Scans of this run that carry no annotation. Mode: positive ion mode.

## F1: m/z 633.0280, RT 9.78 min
Product m/z	223.0598	226.9492	269.9932	283.0421	342.0125	343.9619	357.0674	362.9240	371.1040	372.1035	373.1024	374.0988	408.2400	430.9149	439.2807	473.2249	503.2375	513.2209	521.2552	548.3608	549.2649	559.2685	560.2645	587.2651	609.2558	619.2852	630.4830	631.4422
height	35	35	17	17	15	15	18	32	24	32	57	25	16	28	16	17	19	17	22	15	17	100	18	38	16	72	20	15

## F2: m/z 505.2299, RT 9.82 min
Product m/z	133.1021	166.0917	175.1119	177.1108	188.1015	204.0947	249.1448	252.1616	254.1339	284.2931	311.2945	328.8210	371.1523	385.2486	415.2872	421.2385	435.3232	437.2442	445.3314	445.7934	450.3423	453.2224	455.3812	461.3708	467.7825	471.3440	486.3672	503.3139
height	7	10	9	7	11	7	13	10	8	12	8	7	7	10	7	8	7	12	8	8	7	7	7	8	7	8	8	100

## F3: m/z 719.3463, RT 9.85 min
Product m/z	163.1075	190.1703	191.1511	199.0775	263.1254	270.1237	273.2164	303.1648	331.2248	375.2267	443.3600	447.2650	519.3433	525.3376	577.4241	589.3959	603.4061	604.4039	641.3809	643.4010	656.4143	675.1693	701.4727	702.4825	715.4742	716.4570	716.5226	717.4677
height	22	20	25	24	20	20	22	19	24	29	22	20	30	23	20	19	51	27	20	23	22	23	27	33	32	25	30	100

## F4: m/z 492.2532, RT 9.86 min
Product m/z	167.0305	218.1167	219.1224	220.1296	345.3093	489.2953	489.3449	490.3049	490.3594
height	70	100	36	16	17	14	16	15	16

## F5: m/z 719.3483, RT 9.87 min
Product m/z	188.0908	200.1179	221.1136	226.9448	239.9618	259.1642	261.1463	275.1639	289.1760	301.2177	413.2706	448.2694	493.3276	519.3447	520.3447	545.3833	581.3943	582.3984	603.3965	604.4012	678.1824	687.4529	700.5102	702.4675	703.5522	704.5102	715.4602	717.4672
height	31	31	31	31	31	41	100	31	33	42	53	42	59	100	52	36	32	34	90	66	34	62	33	36	31	43	38	81

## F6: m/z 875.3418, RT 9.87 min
Product m/z	153.0565	161.1290	176.1114	181.0839	228.2656	265.9672	277.1976	298.1383	309.1779	327.1637	405.2682	413.2827	425.2691	435.0870	447.2504	448.2551	449.2659	464.2460	471.0927	532.3299	661.4000	663.4229	842.5216	847.5035	861.5739	871.5125	872.5121	873.5236
height	36	62	41	36	36	42	39	36	38	40	46	36	58	43	100	77	50	39	51	42	38	38	41	64	39	65	80	50

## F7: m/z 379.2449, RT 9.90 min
Product m/z	105.0706	107.9661	157.1006	175.9583	199.9687	224.8663	246.9878	267.1628	286.7634	310.8701	324.1367	337.1360	339.1630	356.1839	361.2338	363.2182	377.1374	377.1645	377.2643	377.3011
height	15	14	18	12	14	14	15	13	12	14	14	13	12	15	12	14	14	14	28	100

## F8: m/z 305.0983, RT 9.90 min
Product m/z	199.2013	224.9529	243.2092	263.1160	285.2828	286.9049	303.1053	303.1375	305.0945
height	36	45	48	38	31	33	78	100	74

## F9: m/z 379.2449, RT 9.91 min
Product m/z	112.0332	143.1230	144.0767	163.0744	226.9416	237.1679	237.2077	244.9435	252.8856	293.1021	341.3365	359.2837	363.3050	376.2391	376.3221	377.1177	377.1679	377.3047	377.3844
height	19	20	32	25	20	19	28	30	19	19	23	22	20	19	23	32	23	100	24

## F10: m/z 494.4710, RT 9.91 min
Product m/z	106.0743	116.0513	123.1202	149.0971	151.1425	153.0569	158.9633	177.0896	198.0205	206.9445	218.1150	219.1256	227.1425	237.2139	239.1423	242.2901	297.2419	318.8029	325.2873	389.3053	413.3157	423.3300	426.6568	441.3763	471.8149	491.2997	492.3448	492.5592
height	10	9	13	10	9	11	16	11	13	11	11	11	11	10	8	10	10	10	12	10	9	10	9	10	9	10	100	23

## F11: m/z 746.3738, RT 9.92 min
Product m/z	135.0790	165.0547	189.1016	192.1097	205.1223	226.1719	227.1065	229.1251	245.1148	251.1073	273.1901	311.1681	327.1971	411.1792	448.2573	519.3422	533.3639	535.3402	561.3826	601.3833	619.3883	628.4056	661.4659	693.3563	709.3772	710.3799	712.5046	743.4974
height	6	6	6	6	9	7	6	9	9	6	6	6	6	9	7	46	6	8	7	10	17	10	6	7	100	39	7	11

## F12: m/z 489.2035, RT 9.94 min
Product m/z	121.1021	158.0546	173.0824	178.1184	188.1014	219.1353	226.9476	228.0730	233.1219	242.3004	268.2009	271.1384	331.1487	336.9346	351.7025	393.2213	411.3428	425.2973	429.2746	445.3102	453.2815	476.3942	486.2994	486.3568	486.5011	486.7954	487.2831	487.3733
height	24	22	21	21	23	25	31	24	33	24	21	21	27	21	24	23	23	24	55	22	24	26	23	68	22	23	87	100

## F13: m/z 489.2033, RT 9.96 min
Product m/z	117.0673	149.0484	158.0020	182.0408	215.1185	216.9229	218.1144	252.1330	281.9481	302.1850	339.1771	357.2431	419.2824	429.2835	429.3240	430.3305	446.2511	447.2492	447.3159	465.3323	469.2594	473.2636	485.8035	486.3702	487.1290	487.2036	487.3200	487.3674
height	41	35	30	31	33	47	62	33	33	33	50	52	56	41	32	32	37	32	100	31	41	34	33	48	36	40	51	99

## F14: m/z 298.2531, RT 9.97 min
Product m/z	158.9689	182.8928	213.1037	227.0824	257.2378	258.2805	261.1312	269.0096
height	65	90	70	82	100	82	61	75

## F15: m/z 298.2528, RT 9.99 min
Product m/z	107.9638	167.1394	177.1106	211.2081	219.1764	228.2321	237.0757	241.8297	246.1749	251.2332	252.8663	256.2633	257.1304	279.1650	296.1243
height	65	75	78	82	60	72	100	58	78	62	68	93	77	73	85

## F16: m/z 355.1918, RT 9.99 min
Product m/z	133.1020	165.0853	177.1556	181.0782	227.0463	227.1152	258.8659	267.1361	285.0570	298.3157	347.2349	353.2888
height	100	57	59	89	67	75	71	65	65	67	60	64

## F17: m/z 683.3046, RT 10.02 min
Product m/z	109.1020	163.0719	175.0908	176.0769	188.0769	209.1544	213.0312	226.1000	248.2148	252.0004	253.1926	259.1688	281.1669	310.1860	344.1424	381.2868	397.2959	410.2701	435.2151	475.3438	477.3241	491.2440	519.3755	611.4771	663.5114	679.4390	680.4160	681.4326
height	63	58	79	59	58	68	68	66	62	74	55	57	57	61	55	59	61	62	59	71	57	59	55	55	61	55	55	100

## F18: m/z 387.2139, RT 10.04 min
Product m/z	107.0850	149.0280	151.1523	159.0091	161.1338	166.0788	167.0289	191.1786	195.1191	203.0727	204.0720	224.9704	227.1934	306.3221	323.0338	331.1613	343.1391	346.2163	348.3298	371.2287	385.1792	385.2169	385.2608	385.2879
height	39	46	48	32	32	39	39	41	32	33	38	36	51	44	44	33	42	41	48	43	42	33	27	100

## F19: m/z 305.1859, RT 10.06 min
Product m/z	142.0796	151.1056	162.1404	171.0593	180.9710	195.0994	201.1263	214.7478	217.1836	238.9174	303.1362
height	100	86	88	80	82	96	73	82	71	73	78

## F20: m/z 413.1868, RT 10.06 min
Product m/z	143.0870	171.0074	172.1227	175.0783	176.0793	189.0163	209.0403	245.0521	260.2506	286.1632	292.0262	298.9833	301.1388	302.1411	345.2058	352.2882	357.2014	357.2766	367.1603	371.1691	371.2359	410.1849	410.3260	410.4682	411.2174	411.3011	411.3490	411.4698
height	18	19	12	13	16	12	20	17	20	14	18	21	27	35	21	15	17	12	14	12	16	14	12	51	12	12	19	100

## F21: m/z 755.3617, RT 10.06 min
Product m/z	121.1037	165.0903	183.1187	205.1306	226.9460	231.1390	295.1457	334.1915	361.2183	370.2474	407.2604	498.1917	520.3411	521.3563	522.3569	537.3509	548.3688	621.4075	695.3478	710.3746	711.3769	712.3826	713.3832	722.5199	723.4633	751.4697	752.4805	753.4902
height	10	9	10	10	14	9	21	9	9	9	14	10	16	58	29	13	9	16	10	38	100	50	15	9	10	43	18	33

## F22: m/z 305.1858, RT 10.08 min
Product m/z	212.2388	249.1590	259.1988	271.7708	303.1024	303.1338
height	72	100	78	80	100	56

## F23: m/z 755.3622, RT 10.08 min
Product m/z	160.0494	161.0589	217.1222	243.1371	295.1559	331.1772	345.1997	362.1903	363.2107	521.3619	522.3615	523.3637	604.4077	621.4121	622.4244	635.3973	653.4039	686.4447	695.3398	695.3884	710.3839	711.3756	712.3846	713.3796	722.4837	751.4782	752.4773	753.4823
height	13	20	17	13	13	12	13	13	15	57	14	12	17	33	18	13	12	21	15	13	37	100	89	25	12	70	53	23

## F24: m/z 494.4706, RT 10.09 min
Product m/z	91.0519	120.9855	139.1374	158.9662	165.1056	213.0861	226.9491	243.2861	244.2803	268.3016	270.3238	275.1566	288.9165	297.8009	339.1878	371.1056	399.2610	413.2776	449.3244	458.7538	472.7828	491.2456	491.2861	491.3492	492.2920	492.3467	492.5487	492.9570
height	25	22	21	22	30	33	61	22	20	23	33	21	19	29	24	22	22	30	28	21	25	21	19	29	21	100	72	20

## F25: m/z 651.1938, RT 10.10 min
Product m/z	133.0996	144.0860	177.0840	192.0735	211.0808	226.9519	253.1257	275.0873	375.1143	378.8930	418.2639	448.9828	459.2240	473.2337	500.2116	503.2005	503.2318	549.2842	550.2814	559.2716	560.2683	571.3430	580.8389	587.2490	588.3085	633.2973	634.3087	649.4278
height	16	15	19	15	19	34	16	15	16	19	16	16	23	41	18	17	27	22	23	100	45	25	16	18	15	51	23	31

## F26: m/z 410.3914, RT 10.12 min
Product m/z	125.1328	151.0738	153.1228	159.0741	172.1175	187.1472	189.0136	190.0876	192.1131	201.1545	203.0951	207.2047	229.1196	253.0941	270.2312	273.2159	278.1783	301.1333	331.2641	352.2807	371.1534	378.6759	395.2396	408.2725	408.3140
height	75	96	85	67	73	83	89	85	100	100	69	89	79	87	75	85	71	54	75	94	75	67	81	62	69

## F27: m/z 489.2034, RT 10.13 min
Product m/z	93.0662	158.9564	177.0869	187.1067	207.1449	221.2258	230.2085	233.1494	237.1801	239.2408	243.1437	297.1390	301.1380	306.1412	353.1856	361.1929	387.3212	413.2653	417.2422	419.2256	429.2804	430.2813	444.1899	447.2734	473.3143	474.3190	487.3208	487.3588
height	29	28	28	28	27	27	29	27	30	31	29	34	27	27	31	43	28	100	33	28	37	27	28	30	56	35	40	64

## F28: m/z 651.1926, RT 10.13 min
Product m/z	112.0775	257.0981	259.1275	261.1474	291.1126	301.1587	439.2802	459.2106	460.2174	475.2235	485.2426	531.2429	550.3050	559.2672	560.2692	561.2706	570.3312	581.1636	587.2679	595.4158	602.2766	606.2776	633.3162	634.3074	647.4567	648.4526	649.3925	649.4551
height	15	29	16	14	17	18	15	25	28	17	17	23	16	100	44	17	14	17	39	15	16	14	28	20	17	15	18	17

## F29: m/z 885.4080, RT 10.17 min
Product m/z	301.1367	389.2651	390.2727	413.2647	414.2699	494.5635	495.2985	495.5683	496.2992	497.3040	497.3614	499.3155
height	6	11	4	46	16	25	100	14	41	6	4	3

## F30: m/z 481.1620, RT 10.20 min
Product m/z	413.2664	414.2690	415.2699
height	100	28	5

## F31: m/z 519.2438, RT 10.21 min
Product m/z	129.9874	130.1579	131.1646	132.1012	155.0946	223.0650	224.0528	246.1289	249.0689	270.3197	299.0551	352.2672	390.2608	408.1781	413.2634	414.2784	456.3466	457.3332	458.3125	474.2785	475.2540	487.7498	494.2488	516.3558	517.2101	517.2737	517.3612	517.4141
height	28	54	29	29	25	27	24	28	31	61	38	32	26	25	80	28	25	100	26	25	26	25	26	29	26	29	79	29

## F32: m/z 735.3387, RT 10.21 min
Product m/z	105.0748	149.0999	205.1209	217.1272	261.1502	275.1264	313.1758	329.1666	329.2116	341.2738	343.2064	345.2039	361.2040	413.2623	414.2581	449.3078	468.2700	481.3245	493.3311	519.3459	548.3943	559.3698	575.3695	602.3806	699.4720	701.3699	733.4580	733.5452
height	19	20	22	27	18	20	25	18	20	17	19	23	19	19	25	22	17	20	32	56	17	32	20	25	25	17	90	100

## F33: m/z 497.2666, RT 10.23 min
Product m/z	125.0929	137.0614	149.1028	153.0664	163.0743	173.0958	177.0903	178.0981	180.1049	189.0851	219.1269	219.2097	226.9491	237.2207	243.1352	261.1458	329.2070	388.2888	413.3035	414.3010	430.9065	458.9289	489.8115	494.5644	495.2465	495.2972	495.3422	495.5638
height	5	14	7	5	6	5	39	5	5	5	5	7	27	18	26	12	6	5	10	6	5	5	5	100	6	7	5	68

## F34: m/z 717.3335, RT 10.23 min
Product m/z	131.0440	133.0837	161.0588	178.0945	191.1070	265.2533	279.2050	297.1457	352.9125	391.3059	413.2651	414.2636	420.2322	461.2336	519.3402	520.3428	575.3647	583.8724	585.4507	601.3880	602.3934	617.4037	641.4092	657.4084	685.4385	686.4476	699.4850	713.4620
height	24	24	28	25	23	26	24	32	25	24	43	33	24	29	72	28	34	29	25	28	41	24	24	24	94	100	25	39

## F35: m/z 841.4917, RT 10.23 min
Product m/z	189.1672	193.1220	201.0898	226.9497	232.8971	243.0939	253.1767	285.1411	289.2204	301.1410	389.2763	413.2640	414.2674	415.2671	437.2244	448.2710	449.3537	450.3538	451.3725	452.3772	455.2770	461.2309	463.2486	504.0897	702.8688	703.8597	770.8359	839.5327
height	6	5	6	10	6	6	6	6	6	9	9	100	34	9	6	7	11	6	68	12	10	6	10	6	6	7	6	7

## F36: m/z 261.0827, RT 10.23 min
Product m/z	130.1322	173.1032	179.1342	187.0522	220.1467	225.1435	230.2235	243.0877	259.0830	259.1527	259.2920
height	71	47	40	38	39	38	47	45	54	36	100

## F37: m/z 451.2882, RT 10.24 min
Product m/z	301.1361	367.1530	411.2518	413.2644	414.2688	427.2197	448.3005
height	5	4	6	100	13	3	3

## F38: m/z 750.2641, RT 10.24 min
Product m/z	175.1196	178.0706	219.0999	229.1125	289.2313	327.1527	327.1847	362.9294	363.2858	392.2196	413.2658	414.3102	448.2510	493.3187	537.3541	693.3519	695.3528	696.3494	709.2202	709.3770	709.4869	709.9888	710.3799	710.4971	710.5338	711.3789	712.3803	747.4860
height	4	4	4	5	4	4	4	4	3	4	6	4	5	4	5	9	7	4	4	100	6	4	46	7	4	48	32	5

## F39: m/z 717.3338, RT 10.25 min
Product m/z	100.0770	149.0969	177.0894	215.1446	219.1056	226.9470	256.1422	259.1289	297.0769	409.2667	413.2621	430.9082	463.2669	463.3212	466.2510	519.3433	577.3755	583.8775	603.3937	644.4445	685.4418	686.4421	699.4592	700.4531	714.4658	714.5256	715.4506	715.5051
height	18	20	28	19	18	21	19	53	20	19	84	25	22	24	21	58	22	23	19	25	100	59	25	44	24	31	49	26

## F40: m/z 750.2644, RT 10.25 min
Product m/z	163.1225	327.1543	345.2059	349.2028	361.1951	389.2670	413.2661	519.3450	537.3572	693.3403	694.3474	695.3431	709.3771	710.3803	711.3779	712.3816	713.3883	746.5113	747.5093	747.8425	748.5121
height	3	3	4	3	4	4	11	3	6	3	3	6	100	50	47	14	4	3	5	5	3

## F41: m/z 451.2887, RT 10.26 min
Product m/z	93.0680	126.0985	141.1302	187.1473	219.0232	224.7554	237.2197	301.1369	301.1617	316.0515	336.2516	369.1992	369.3139	373.2707	391.1994	410.9857	411.2585	413.2641	413.3667	414.2643	422.7320	431.2853	448.1780	448.2665	449.1981	449.2841	449.3314	449.3508
height	6	5	4	4	4	4	4	8	6	4	4	4	3	3	5	4	6	100	4	16	4	4	4	4	4	5	4	4

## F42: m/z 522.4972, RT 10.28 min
Product m/z	130.1538	137.0961	159.1195	163.1099	173.1347	177.0524	215.1068	239.2223	243.1529	257.1497	270.3153	284.2884	287.1674	321.0413	359.0393	386.2332	433.2165	479.2779	485.2731	485.7755	487.2608	488.8301	501.2124	519.3431	520.2510	520.3359	520.4392	520.5818
height	58	29	42	31	32	30	36	28	33	31	42	28	31	31	31	31	35	31	35	32	31	32	40	100	31	79	29	45

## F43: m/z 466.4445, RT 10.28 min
Product m/z	123.0428	139.0766	151.0789	188.0850	193.0484	215.1097	221.0186	225.1017	242.2828	256.2667	263.0995	270.3264	290.1898	301.1689	339.1442	341.2067	383.1695	385.2249	389.3011	427.2791	428.2898	429.3083	435.2316	442.3381	457.2681	463.2725	464.2170	464.2833
height	38	52	43	48	34	54	52	42	64	35	42	37	44	48	34	35	35	39	35	36	41	54	42	46	36	100	51	83

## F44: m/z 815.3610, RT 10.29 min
Product m/z	130.1595	159.0768	207.0962	226.9482	233.1128	245.1203	252.8665	258.1558	259.1254	262.9091	273.2130	317.1103	327.1560	393.1739	413.2614	421.3318	427.2814	429.2423	445.3017	455.2781	461.2466	507.2667	509.4246	743.5342	763.4810	767.4833	812.4949	813.5104
height	32	32	33	100	34	62	52	37	44	36	45	34	34	34	76	36	59	53	38	32	34	36	34	36	32	37	43	76

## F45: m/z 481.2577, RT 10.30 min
Product m/z	136.1103	137.0940	139.0744	155.0721	163.0772	179.1079	224.1061	239.1734	241.0851	252.1997	256.3244	266.1944	271.3157	333.2162	385.3153	399.2064	413.0158	413.2701	413.8372	414.2670	419.3197	439.2754	441.3000	443.2892	463.2836	479.3098	479.3721	481.2581
height	7	7	6	8	8	9	7	6	8	7	8	7	7	10	7	7	8	12	7	9	10	8	11	6	6	13	6	100

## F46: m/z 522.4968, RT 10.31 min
Product m/z	138.0649	139.0765	177.1136	184.8817	196.1743	201.1607	217.0845	239.2011	270.3274	287.1645	298.3445	349.1776	360.1643	367.1232	387.2942	413.2876	419.3279	451.2679	451.9910	475.2707	477.3682	480.2462	492.3125	508.4109	519.3388	520.3475	520.3970	520.6235
height	26	29	33	36	31	29	32	28	38	28	29	30	31	27	32	33	26	31	26	26	34	42	31	35	100	31	26	27

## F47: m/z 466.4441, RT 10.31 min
Product m/z	113.0572	123.1137	129.9849	159.1122	187.1478	207.1509	215.1042	229.1955	242.2798	244.1130	251.1234	253.1708	265.9575	363.2788	396.1827	406.3465	411.2264	428.2287	428.2762	433.3622	449.4015	463.1740	463.2871	463.7676	464.2045	464.2721	464.3021
height	27	25	25	26	25	35	34	24	33	24	27	41	23	35	35	23	24	24	24	31	38	24	34	100	21	34	40

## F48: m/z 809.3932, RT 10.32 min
Product m/z	109.1001	123.0386	129.9858	146.0372	207.0736	226.9504	253.0821	257.2331	260.1390	292.0711	353.1411	373.1986	411.2587	413.2642	414.2664	415.2740	417.3337	444.1611	490.2749	491.2604	502.4077	507.2680	508.2808	605.4114	616.4081	789.5416	794.4862	807.4713
height	44	42	42	46	46	75	49	52	60	48	47	46	46	62	87	48	49	42	56	52	49	73	54	45	46	47	43	100

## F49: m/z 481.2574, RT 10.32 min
Product m/z	119.0890	127.0770	158.9615	175.1461	224.1743	226.9476	228.2654	232.1236	282.1821	396.3368	413.2237	413.2656	414.2685	433.2664	439.2928	440.2942	441.2943	442.2987	443.3013	449.2450	465.3712	466.6899	477.5285	478.5291	479.2587	479.3335	479.5221	481.2625
height	10	9	8	8	11	8	9	7	9	7	8	30	16	7	8	9	11	13	9	9	7	7	7	8	9	15	8	100

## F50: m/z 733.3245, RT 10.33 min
Product m/z	217.1217	275.1228	282.1180	306.2213	343.1821	344.2077	362.9145	449.2886	451.2843	479.2388	492.3605	493.3359	495.3231	519.3428	520.3426	521.3592	533.3356	535.3340	601.3821	603.3979	604.4006	618.3900	647.4321	701.4885	703.4501	717.4515	730.4797	731.4772
height	57	53	62	29	46	44	34	31	50	32	33	28	29	100	47	37	28	40	62	98	33	29	44	30	32	31	46	41

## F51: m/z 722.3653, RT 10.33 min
Product m/z	97.0665	133.1044	143.0849	214.0925	226.9487	231.2089	247.1533	251.1388	263.1614	265.1077	265.9702	299.1971	331.2238	373.2789	381.2402	413.2598	414.2687	447.9006	451.2612	451.3604	571.3914	685.4660	688.4629	703.1873	704.4939	718.4741	719.4833	720.4860
height	12	15	16	11	16	13	11	11	49	13	11	11	15	11	11	14	12	14	10	12	12	12	11	13	11	26	100	58

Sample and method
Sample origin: Cyanobacteria
Instrument: maXis
Preparation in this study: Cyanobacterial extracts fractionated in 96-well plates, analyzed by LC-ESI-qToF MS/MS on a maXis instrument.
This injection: method: LC-ESI-qToF MS/MS, maXis
Dataset: Cyanobacteria
